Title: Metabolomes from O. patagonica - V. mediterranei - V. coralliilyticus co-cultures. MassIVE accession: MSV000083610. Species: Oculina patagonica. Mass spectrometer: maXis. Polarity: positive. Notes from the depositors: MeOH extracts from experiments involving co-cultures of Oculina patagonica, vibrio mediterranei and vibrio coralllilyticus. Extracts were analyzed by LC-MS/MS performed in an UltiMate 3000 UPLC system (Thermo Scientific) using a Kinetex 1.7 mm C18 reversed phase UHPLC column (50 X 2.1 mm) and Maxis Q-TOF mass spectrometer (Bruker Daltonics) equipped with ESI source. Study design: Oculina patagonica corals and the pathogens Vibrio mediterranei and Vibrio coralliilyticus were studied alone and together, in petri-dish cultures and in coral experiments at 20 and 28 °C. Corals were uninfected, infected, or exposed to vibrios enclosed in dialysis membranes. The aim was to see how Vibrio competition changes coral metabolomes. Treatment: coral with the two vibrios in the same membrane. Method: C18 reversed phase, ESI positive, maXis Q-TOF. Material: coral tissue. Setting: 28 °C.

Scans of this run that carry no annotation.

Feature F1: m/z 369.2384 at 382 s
[134.1003,100]
[369.2408,82]
[131.0836,78]
[119.0833,64]
[329.2494,58]
[187.1467,52]
[181.1003,48]
[161.0875,46]
[169.0144,43]
[173.1299,38]
[175.1184,37]
[291.2297,37]
[117.0715,33]
[156.0840,33]
[197.1510,33]
[247.1252,33]
[351.2256,32]
[162.1286,31]
[262.1836,30]
[202.1025,30]
[250.2090,30]
[154.1267,29]

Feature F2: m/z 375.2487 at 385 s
[375.2445,100]
[373.2367,19]
[119.0899,14]
[133.0958,10]
[159.0844,9]
[247.9482,7]
[237.1615,6]
[185.1203,6]
[261.1215,6]
[131.0859,6]
[226.1724,6]
[133.0677,6]
[102.0897,6]
[130.0761,6]
[123.0478,5]
[349.2507,5]
[137.0396,5]
[313.1414,5]
[157.0996,5]
[296.2751,5]
[115.0569,5]
[271.0798,5]

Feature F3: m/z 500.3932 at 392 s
[236.1475,100]
[237.1505,26]
[482.3818,15]
[237.1195,10]
[339.2983,9]
[113.9668,7]
[218.1337,5]
[483.3494,5]
[247.1452,5]
[235.7954,4]
[211.0511,4]
[265.2500,4]
[293.2085,4]
[459.2348,4]
[404.2060,4]
[238.1484,4]
[135.1223,4]
[104.1092,3]
[119.0821,3]
[163.1570,3]
[186.0797,3]
[335.1993,3]

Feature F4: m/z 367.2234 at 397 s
[367.2213,100]
[145.1052,26]
[261.1894,20]
[98.1043,19]
[106.0721,18]
[135.0770,17]
[263.2088,17]
[248.2062,15]
[160.1233,15]
[197.1322,14]
[141.0732,14]
[119.0841,13]
[221.1256,13]
[271.2019,12]
[159.1141,12]
[348.2696,12]
[214.1340,12]
[163.1169,11]
[193.1147,11]
[301.1715,11]
[147.1312,11]
[149.1252,11]

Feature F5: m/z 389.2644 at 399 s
[371.2463,100]
[346.2703,63]
[149.0958,58]
[219.0932,47]
[347.2749,29]
[372.2584,29]
[369.2061,25]
[157.0997,24]
[301.1725,21]
[177.0841,19]
[196.1310,19]
[371.3460,19]
[299.1671,18]
[328.2669,18]
[348.2813,18]
[109.1115,18]
[225.0374,17]
[247.1653,17]
[330.2432,17]
[107.0515,17]
[264.1987,16]
[135.0754,15]

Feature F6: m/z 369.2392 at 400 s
[369.2339,100]
[325.1765,14]
[350.2737,13]
[179.1345,12]
[147.1315,12]
[189.1602,11]
[123.0778,11]
[283.2600,11]
[118.0709,11]
[289.9709,10]
[199.1409,10]
[138.0470,10]
[148.1186,9]
[163.9979,9]
[264.1891,9]
[165.1307,9]
[367.2154,9]
[321.2771,9]
[181.1085,8]
[192.9836,8]
[209.1595,8]
[243.1321,8]

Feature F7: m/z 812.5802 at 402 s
[466.3264,100]
[294.3147,55]
[349.2734,54]
[312.3245,28]
[467.3312,27]
[448.3171,21]
[295.3191,12]
[350.2745,10]
[392.2950,8]
[313.3294,8]
[449.3203,5]
[155.0096,5]
[198.0516,4]
[468.3359,4]
[423.2865,3]

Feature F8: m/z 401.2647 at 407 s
[401.2668,100]
[399.3057,12]
[399.2511,7]
[171.1191,6]
[95.0594,6]
[119.0842,6]
[385.3449,5]
[205.0256,4]
[191.1403,4]
[102.0905,4]
[133.0668,4]
[210.0354,4]
[149.0980,4]
[220.0089,4]
[249.0213,4]
[149.0610,4]
[240.1810,4]
[292.0672,4]
[177.1173,4]
[215.0942,4]
[195.0124,3]
[178.9975,3]

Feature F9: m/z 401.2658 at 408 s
[401.2648,100]
[399.2692,28]
[399.3029,22]
[201.1219,13]
[190.0789,12]
[399.2348,11]
[350.1539,10]
[145.1044,10]
[164.9932,10]
[363.1364,10]
[385.1838,10]
[109.0995,9]
[159.1134,9]
[303.1089,9]
[125.0681,9]
[177.0981,9]
[271.2088,9]
[173.1466,9]
[399.4203,9]
[329.1906,8]
[374.1854,8]
[155.0164,8]

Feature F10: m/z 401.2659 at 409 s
[401.2681,100]
[399.2935,10]
[252.0727,7]
[265.1104,6]
[135.0819,5]
[122.9730,5]
[161.0600,5]
[163.1468,5]
[179.0674,5]
[228.1445,5]
[166.0607,5]
[399.2452,5]
[171.1124,5]
[137.0722,4]
[257.1941,4]
[185.1387,4]
[303.3527,4]
[278.0799,4]
[286.1924,4]
[271.9432,4]
[166.1341,4]
[343.1314,4]

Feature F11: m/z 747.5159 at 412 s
[401.2645,100]
[369.2288,24]
[402.2757,16]
[184.0748,9]
[370.2451,7]
[403.2631,7]
[367.2201,5]
[371.2505,5]
[417.2473,4]
[303.1867,4]
[399.2468,4]
[371.2022,3]
[397.2367,3]

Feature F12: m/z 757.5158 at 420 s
[155.0089,100]
[379.2589,35]
[98.9847,12]
[380.2630,5]

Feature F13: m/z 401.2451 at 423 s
[401.2457,100]
[399.2477,61]
[399.3108,38]
[189.1421,8]
[363.3115,7]
[105.0620,7]
[274.9268,7]
[161.0903,7]
[195.1042,7]
[199.1495,6]
[229.2016,6]
[341.1787,6]
[143.0833,6]
[313.2615,6]
[135.0786,6]
[267.1656,6]
[329.1796,6]
[203.1920,5]
[217.2051,5]
[149.1300,5]
[150.1344,5]
[311.2135,5]

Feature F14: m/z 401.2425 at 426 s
[401.2417,100]
[173.1298,29]
[399.2512,17]
[348.2481,12]
[133.0600,11]
[117.0688,11]
[185.0733,11]
[317.1792,11]
[217.0487,11]
[187.1448,10]
[209.0558,10]
[109.0962,9]
[343.2329,9]
[303.1942,8]
[271.1694,8]
[146.0993,8]
[176.1497,8]
[147.0874,8]
[270.1010,7]
[236.1432,7]
[253.1579,7]
[258.1318,7]

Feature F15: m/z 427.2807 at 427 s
[427.2765,100]
[145.1019,11]
[211.1164,9]
[255.1747,9]
[267.1623,6]
[369.1998,6]
[157.1074,6]
[102.0582,6]
[163.1489,6]
[143.0859,6]
[257.1902,5]
[127.0794,5]
[266.1674,5]
[361.2797,5]
[391.3035,5]
[97.0650,4]
[185.1308,4]
[357.1519,4]
[123.1181,4]
[138.1281,4]
[210.1349,4]
[339.2306,4]

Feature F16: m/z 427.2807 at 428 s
[427.2785,100]
[119.0869,14]
[223.1426,10]
[105.0682,10]
[127.0679,9]
[197.1291,9]
[311.2705,9]
[199.1467,9]
[408.3290,9]
[98.9925,8]
[231.1819,8]
[174.1228,8]
[173.1029,8]
[235.1474,8]
[175.1416,8]
[130.9979,7]
[377.3156,7]
[214.1831,7]
[133.0983,7]
[425.2049,7]
[247.2035,7]
[253.1627,7]

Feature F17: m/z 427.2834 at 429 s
[427.2796,100]
[409.3100,21]
[424.2357,19]
[109.1030,18]
[195.1275,18]
[227.1438,16]
[134.1057,15]
[210.1285,15]
[425.3049,14]
[194.0872,14]
[285.1783,14]
[189.0871,14]
[205.1599,14]
[119.0862,13]
[183.1097,13]
[365.2203,12]
[137.1309,12]
[369.2489,12]
[295.2382,12]
[181.0905,12]
[300.0141,11]
[147.1162,10]

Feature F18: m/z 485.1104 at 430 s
[485.1116,100]
[483.3037,12]
[225.0484,11]
[301.0573,10]
[227.0424,9]
[283.0471,9]
[226.0429,7]
[207.0336,6]
[209.0299,6]
[357.2394,6]
[223.0631,5]
[302.0634,4]
[299.0622,4]
[281.0475,4]
[282.0407,4]
[285.0261,3]
[224.0641,3]
[285.0101,3]
[300.0609,2]
[210.0486,2]
[266.0184,2]
[228.0415,2]

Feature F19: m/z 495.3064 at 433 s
[495.3087,100]
[369.2369,63]
[370.2443,18]
[387.2560,6]
[453.2279,6]
[118.0805,5]
[385.1828,5]
[224.1026,5]
[107.0903,5]
[478.1753,5]
[493.3206,5]
[182.9496,4]
[186.9661,4]
[415.0294,4]
[169.0771,4]
[260.9354,4]
[345.7854,4]
[363.1644,4]
[215.1425,4]
[344.2740,4]
[145.0896,4]
[166.0610,4]

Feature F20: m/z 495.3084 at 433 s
[495.3054,100]
[369.2361,63]
[370.2444,23]
[493.3271,22]
[194.1081,13]
[148.1196,11]
[322.3428,10]
[255.2125,10]
[364.3335,10]
[419.2375,9]
[475.2622,9]
[184.0689,8]
[159.1198,8]
[168.0779,7]
[233.1155,7]
[216.0397,7]
[380.2658,7]
[323.1527,7]
[163.1036,6]
[197.1163,6]
[411.0616,6]
[387.2625,6]

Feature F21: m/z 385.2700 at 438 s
[385.2683,100]
[109.1017,13]
[231.0034,12]
[121.0775,12]
[161.1276,12]
[379.1248,11]
[183.1096,11]
[110.1045,10]
[133.0958,10]
[152.9960,10]
[117.0698,10]
[156.9769,9]
[222.1753,9]
[163.1489,9]
[169.1014,8]
[215.1814,8]
[201.1602,8]
[276.0196,8]
[169.0759,8]
[145.1013,8]
[121.0978,8]
[148.1118,7]

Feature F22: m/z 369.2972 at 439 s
[369.2992,100]
[310.2748,11]
[165.1281,11]
[317.2557,11]
[109.0982,9]
[215.1492,8]
[129.9887,8]
[335.2513,7]
[139.1199,7]
[131.0910,6]
[181.1202,6]
[234.1580,6]
[126.0836,6]
[213.1643,6]
[256.1591,6]
[313.2703,6]
[267.0020,6]
[149.1357,6]
[169.0151,5]
[367.1805,5]
[159.1145,5]
[213.0784,5]

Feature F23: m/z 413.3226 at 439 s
[413.3224,100]
[157.0977,12]
[113.0008,10]
[163.1142,10]
[399.2989,9]
[109.1006,9]
[201.1623,9]
[290.2555,9]
[214.9281,8]
[183.0807,7]
[195.1326,7]
[221.1524,7]
[223.1550,7]
[189.1264,7]
[154.0111,7]
[259.1323,6]
[333.2850,6]
[263.1706,6]
[286.1064,6]
[211.0681,6]
[285.0026,6]
[289.2456,5]

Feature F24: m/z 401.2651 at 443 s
[315.1906,100]
[233.1126,51]
[355.2222,21]
[316.1945,16]
[234.1182,9]
[401.2601,7]
[159.1148,7]
[199.1488,6]
[192.1082,6]
[205.1199,6]
[145.1038,6]
[119.0876,5]
[356.2272,5]
[314.2221,4]
[360.2921,4]
[152.1041,3]
[133.0988,3]
[208.1287,3]
[328.2583,3]
[135.1159,3]

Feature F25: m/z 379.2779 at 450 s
[155.0099,100]
[249.1462,54]
[98.9816,54]
[156.0129,27]
[121.0973,23]
[379.2731,22]
[173.1308,21]
[336.2827,20]
[215.1367,17]
[109.0726,16]
[100.1143,16]
[145.0984,16]
[105.0585,15]
[143.0850,15]
[159.1246,14]
[212.1299,14]
[201.1303,14]
[147.0815,13]
[203.1873,13]
[250.1388,13]
[123.0769,12]
[321.2573,12]

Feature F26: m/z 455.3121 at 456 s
[455.3055,100]
[135.1154,49]
[123.1185,21]
[122.0900,20]
[242.1980,20]
[127.0977,19]
[199.1402,19]
[128.0561,17]
[161.0533,17]
[211.0630,17]
[213.1241,15]
[415.3142,15]
[140.0680,15]
[145.1012,15]
[215.0228,14]
[159.0637,13]
[259.2379,13]
[281.1286,13]
[197.1356,12]
[185.0618,12]
[313.2363,12]
[344.2367,11]

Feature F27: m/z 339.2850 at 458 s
[339.2822,100]
[305.2425,10]
[121.1037,10]
[105.0718,10]
[97.0653,10]
[167.1415,9]
[165.1316,9]
[162.1078,9]
[199.0737,9]
[148.1185,8]
[179.1748,7]
[207.1875,6]
[161.1286,6]
[231.2110,6]
[334.2996,5]
[224.1250,5]
[277.2515,4]
[161.0781,4]
[235.1685,3]

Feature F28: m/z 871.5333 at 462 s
[555.2369,100]
[556.2358,33]
[184.0698,13]
[537.2230,11]
[557.2357,9]
[538.2231,4]

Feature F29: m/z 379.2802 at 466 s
[249.1432,100]
[379.2842,45]
[98.9853,28]
[277.1771,24]
[213.1642,21]
[155.0087,19]
[145.0997,19]
[179.1395,17]
[185.1288,16]
[135.1184,15]
[251.1776,15]
[123.1161,15]
[109.0997,13]
[120.0851,12]
[268.1752,12]
[137.0835,11]
[363.3051,10]
[149.0949,10]
[321.2440,9]
[233.1296,9]
[124.9984,9]
[223.1438,9]

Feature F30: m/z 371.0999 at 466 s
[285.0084,100]
[266.9993,75]
[299.0607,40]
[281.0508,33]
[267.9969,20]
[283.0351,13]
[300.0609,13]
[268.9785,12]
[147.1108,12]
[287.0095,10]
[149.0430,10]
[265.0206,9]
[169.0357,8]
[288.0016,8]
[355.0786,8]
[303.0179,7]
[269.9803,7]
[225.0475,7]
[271.2053,6]
[251.9676,6]
[270.9707,5]
[167.0552,5]
